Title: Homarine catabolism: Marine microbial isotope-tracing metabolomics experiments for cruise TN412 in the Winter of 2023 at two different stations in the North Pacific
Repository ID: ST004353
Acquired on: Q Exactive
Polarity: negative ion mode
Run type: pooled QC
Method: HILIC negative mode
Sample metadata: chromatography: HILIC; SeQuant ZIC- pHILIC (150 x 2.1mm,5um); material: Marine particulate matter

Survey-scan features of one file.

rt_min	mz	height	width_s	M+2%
8.84	162.078	5.4e4	9	-
8.84	185.021	5.3e4	8	-
8.84	183.067	4.5e4	18	-
8.84	120.019	4.1e4	29	-
8.86	77.968	5.3e4	41	-
8.88	61.002	2.4e5	6	-
8.91	172.957	2.9e5	39	-
8.91	95.975	5.6e4	39	-
8.91	173.957	4.1e4	26	-
8.92	170.996	9.3e4	54	-
8.92	160.097	5.6e4	15	-
8.92	93.045	4.9e4	15	-
8.94	180.957	1.2e5	39	-
8.94	137.035	8.4e4	20	-
8.94	156.942	5.9e4	17	-
8.95	154.947	1.3e5	36	-
8.95	102.055	1.3e5	63	-
8.95	103.998	3.9e4	18	-
8.98	179.057	4.2e4	8	-
9.00	212.236	5.3e4	8	-
9.00	133.015	4.4e4	8	-
9.01	211.911	5.6e4	8	-
9.01	101.023	5.5e4	24	-
9.01	172.023	5.3e4	9	-
9.04	150.041	3.8e5	12	-
9.04	212.017	5.0e4	100	-
9.06	184.007	4.9e4	47	-
9.09	115.075	1.8e5	203	-
9.09	214.081	1.4e5	9	-
9.09	163.896	1.2e5	8	-
9.09	165.894	9.3e4	6	-
9.10	131.035	2.3e5	5	-
9.10	118.040	2.3e5	10	-
9.10	130.040	2.1e5	5	-
9.10	159.067	1.5e5	5	-
9.10	198.078	8.7e4	5	-
9.10	202.073	6.1e4	6	-
9.10	116.024	5.7e4	7	-
9.10	112.998	4.1e4	13	-
9.12	91.021	1.7e5	151	-
9.15	214.080	1.4e5	43	-
9.15	222.817	4.2e4	5	-
9.17	115.075	1.7e5	11	-
9.17	61.036	8.4e4	32	-
9.17	300.684	8.3e4	8	-
9.18	61.037	5.2e4	8	-
9.20	116.071	1.2e5	15	-
9.20	117.091	1.0e5	27	-
9.20	148.112	4.8e4	44	-
9.21	388.639	9.2e4	21	-
9.21	61.027	8.0e4	40	-
9.21	490.547	6.5e4	10	-
9.21	212.017	4.8e4	69	-
9.23	290.007	5.9e4	16	-
9.24	65.013	3.9e5	5	-
9.24	68.013	3.0e5	5	-
9.24	105.045	2.8e5	5	-
9.24	136.051	2.5e5	4	-
9.24	148.051	2.2e5	7	-
9.24	171.067	2.1e5	8	-
9.24	298.686	8.5e4	24	-
9.24	305.680	8.3e4	15	-
9.24	118.910	7.0e4	17	-
9.26	253.093	1.6e5	11	-
9.26	61.998	1.2e5	64	-
9.26	212.132	4.9e4	67	-
9.26	157.011	4.7e4	8	-
9.27	152.995	1.6e5	8	-
9.27	330.862	7.9e4	10	-
9.27	215.009	7.2e4	42	-
9.29	61.115	2.2e5	25	-
9.29	218.896	1.1e5	24	-
9.29	216.898	8.2e4	15	-
9.29	335.017	6.1e4	7	-
9.30	61.017	2.6e5	8	-
9.30	294.689	1.5e5	7	-
9.30	124.020	5.1e4	10	-
9.32	252.884	3.9e5	21	-
9.32	151.025	2.0e5	25	-
9.32	286.731	1.3e5	25	-
9.32	376.866	7.7e4	8	-
9.32	390.637	7.6e4	16	-
9.32	492.545	5.9e4	9	-
9.32	386.641	5.9e4	21	-
9.32	226.948	5.6e4	28	-
9.33	284.733	1.2e5	23	-
9.33	181.842	6.6e4	20	-
9.33	258.908	6.6e4	7	-
9.35	256.910	8.3e4	7	-
9.35	78.931	6.9e4	23	-
9.35	332.860	5.4e4	10	-
9.37	265.737	2.1e5	19	-
9.37	158.844	1.3e5	19	-
9.37	80.929	9.2e4	19	-
9.37	340.819	7.2e4	11	-
9.37	220.894	6.7e4	22	-
9.37	336.824	4.8e4	7	-
9.38	178.843	4.1e5	27	-
9.38	156.997	1.2e5	10	-
9.38	338.821	1.1e5	10	-
9.38	80.903	8.1e4	7	-
9.38	78.905	6.9e4	10	-
9.38	208.110	5.5e4	18	-
9.40	160.842	2.3e5	22	-
9.40	162.840	1.3e5	19	-
9.40	63.999	8.3e4	50	-
9.40	79.956	5.1e4	8	-
9.41	296.687	1.5e5	8	-
9.41	210.059	6.0e4	13	-
9.41	120.908	5.6e4	34	-
9.43	214.080	1.7e5	58	-
9.43	253.884	5.4e4	8	-
9.44	304.680	3.0e5	37	-
9.44	306.678	2.4e5	39	-
9.44	308.676	1.2e5	28	-
9.44	267.920	7.0e4	10	-
9.46	157.015	2.1e5	180	-
9.46	263.924	6.6e4	10	-
9.48	61.017	3.6e5	6	-
9.48	120.056	3.2e5	13	-
9.48	121.051	2.8e5	9	-
9.48	131.035	2.4e5	4	-
9.48	302.683	2.0e5	39	-
9.48	118.040	2.0e5	9	-
9.48	157.051	1.6e5	5	-
9.48	90.009	1.4e5	4	-
9.48	147.067	1.3e5	7	-
9.48	146.071	1.2e5	9	-
9.48	144.056	1.2e5	6	-
9.48	93.008	8.7e4	8	-
9.48	198.078	5.7e4	11	-
9.48	173.046	4.8e4	13	-
9.51	265.922	1.4e5	12	-
9.51	67.029	7.9e4	10	-
9.51	80.954	7.9e4	8	-
9.51	211.912	7.4e4	7	-
9.51	118.910	5.9e4	12	-
9.51	490.547	5.0e4	6	-
9.51	152.046	4.4e4	13	-
9.51	77.968	4.3e4	36	-
9.51	110.043	4.0e4	9	-
9.52	303.681	9.9e4	36	-
9.52	301.683	9.2e4	35	-
9.52	125.035	7.7e4	9	-
9.54	61.001	3.1e5	9	-
9.54	172.062	6.7e4	26	-
9.56	185.021	5.6e4	10	-
9.56	202.073	4.0e4	5	-
9.59	156.942	5.5e4	20	-
9.60	75.993	8.4e4	43	-
9.60	412.148	6.2e4	9	-
9.60	89.013	5.5e4	8	-
9.62	68.013	3.1e5	5	-
9.62	134.035	2.0e5	6	-
9.62	133.051	1.7e5	5	-
9.62	110.035	1.3e5	24	-
9.62	162.066	1.1e5	10	-
9.62	108.019	1.1e5	18	-
9.62	95.024	1.1e5	7	-
9.62	74.024	9.8e4	40	-
9.62	69.008	7.7e4	8	-
9.62	111.019	7.2e4	19	-
9.62	177.078	6.2e4	21	-
9.62	187.062	5.9e4	5	-
9.62	119.024	5.8e4	20	-
9.62	160.062	5.0e4	6	-
9.62	161.046	4.6e4	11	-
9.62	190.073	4.5e4	6	-
9.62	200.094	4.4e4	9	-
9.62	135.055	3.9e4	25	-
9.62	165.077	3.8e4	7	-
9.63	65.013	3.6e5	5	-
9.63	92.024	3.1e5	5	-
9.63	82.040	2.8e5	5	-
9.63	105.045	2.3e5	5	-
9.63	82.029	2.2e5	5	-
9.63	163.062	1.7e5	13	-
9.63	123.055	1.7e5	14	-
9.63	136.051	1.7e5	18	-
9.63	66.008	1.6e5	9	-
9.63	122.035	1.5e5	5	-
9.63	150.066	1.4e5	9	-
9.63	124.051	1.3e5	5	-
9.63	111.055	1.3e5	12	-
9.63	159.067	1.3e5	13	-
9.63	65.997	1.1e5	19	-
9.63	186.078	1.1e5	5	-
9.63	107.024	1.0e5	5	-
9.63	97.040	9.2e4	11	-
9.63	138.066	8.6e4	16	-
9.63	121.040	7.8e4	9	-
9.63	137.035	7.5e4	22	-
9.63	149.046	6.8e4	10	-
9.63	134.071	6.5e4	11	-
9.63	96.056	6.3e4	8	-
9.63	173.082	6.2e4	9	-
9.63	160.051	6.1e4	19	-
9.63	96.008	3.9e4	8	-
9.65	165.894	7.8e4	20	-
9.65	206.046	4.4e4	17	-
